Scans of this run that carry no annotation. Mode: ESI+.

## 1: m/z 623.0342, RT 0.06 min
393.970 / 97
413.975 / 65
415.970 / 76
455.992 / 91
475.992 / 108
477.989 / 215
540.004 / 692
541.007 / 75
558.015 / 224
623.031 / 999

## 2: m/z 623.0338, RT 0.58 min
289.942 / 38
331.952 / 69
333.948 / 35
351.957 / 35
393.969 / 153
413.977 / 79
415.971 / 66
455.985 / 127
457.982 / 45
475.994 / 127
477.989 / 280
478.993 / 37
540.005 / 742
541.011 / 43
558.017 / 241
559.018 / 46
623.032 / 999

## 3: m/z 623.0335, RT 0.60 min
289.944 / 37
331.950 / 76
393.969 / 101
413.976 / 72
415.973 / 86
455.987 / 158
457.985 / 38
475.992 / 134
477.988 / 270
540.005 / 724
541.009 / 79
558.016 / 275
623.032 / 999

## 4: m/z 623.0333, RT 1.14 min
291.936 / 36
329.956 / 34
331.950 / 50
351.956 / 42
393.971 / 171
413.976 / 109
415.973 / 88
455.985 / 139
457.981 / 49
475.992 / 168
477.989 / 284
540.005 / 789
541.004 / 82
558.013 / 237
623.031 / 999

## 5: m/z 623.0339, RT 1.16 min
331.955 / 43
351.958 / 48
393.970 / 174
413.973 / 95
415.972 / 72
455.988 / 127
475.993 / 153
477.990 / 253
540.006 / 743
541.009 / 78
558.017 / 213
623.032 / 999

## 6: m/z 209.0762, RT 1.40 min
65.038 / 72
77.037 / 53
79.040 / 109
80.012 / 42
80.048 / 182
91.053 / 164
92.049 / 140
93.067 / 61
103.051 / 253
104.049 / 135
105.033 / 53
105.056 / 194
106.027 / 71
107.032 / 55
108.040 / 49
117.054 / 102
118.064 / 90
119.031 / 68
120.043 / 262
120.079 / 999
132.042 / 54
132.077 / 76
133.052 / 205
134.021 / 90
135.029 / 219
136.039 / 57
140.957 / 44
148.036 / 66
148.072 / 746
149.082 / 48
152.031 / 88
153.043 / 53
158.969 / 54
176.067 / 584
176.978 / 69
194.081 / 49

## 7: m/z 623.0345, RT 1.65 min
289.938 / 45
331.950 / 55
351.958 / 42
393.971 / 125
413.977 / 57
415.975 / 74
455.987 / 95
457.979 / 43
475.992 / 140
477.988 / 285
540.005 / 703
541.005 / 92
558.015 / 229
623.031 / 999

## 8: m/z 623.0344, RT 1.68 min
289.940 / 49
331.955 / 83
351.957 / 40
353.953 / 56
393.969 / 149
413.978 / 87
415.971 / 47
455.989 / 167
457.985 / 49
475.992 / 162
477.989 / 255
540.006 / 788
541.009 / 94
558.016 / 264
623.032 / 999

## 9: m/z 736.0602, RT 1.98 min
90.976 / 64
115.034 / 177
541.018 / 46
644.007 / 999
645.013 / 112

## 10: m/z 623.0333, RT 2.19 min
289.940 / 48
290.925 / 41
329.955 / 45
331.955 / 55
351.960 / 66
353.950 / 51
393.969 / 147
413.976 / 122
415.971 / 113
455.985 / 132
475.994 / 132
477.987 / 243
540.006 / 785
541.008 / 58
558.016 / 239
623.030 / 999

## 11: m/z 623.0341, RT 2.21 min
311.944 / 41
331.952 / 59
351.959 / 68
353.955 / 49
393.970 / 103
413.977 / 113
415.970 / 109
455.988 / 147
457.980 / 62
475.990 / 120
477.988 / 288
540.006 / 851
541.009 / 97
558.016 / 293
623.033 / 999

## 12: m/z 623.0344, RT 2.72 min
289.945 / 39
331.950 / 36
351.959 / 40
393.972 / 85
413.974 / 65
415.971 / 75
455.984 / 118
475.994 / 116
477.988 / 295
540.006 / 753
541.003 / 86
558.016 / 204
559.023 / 44
623.031 / 999

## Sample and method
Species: Homo sapiens
Mass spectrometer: maXis
This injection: material: feces; clinical group: ulcerative colitis
Project: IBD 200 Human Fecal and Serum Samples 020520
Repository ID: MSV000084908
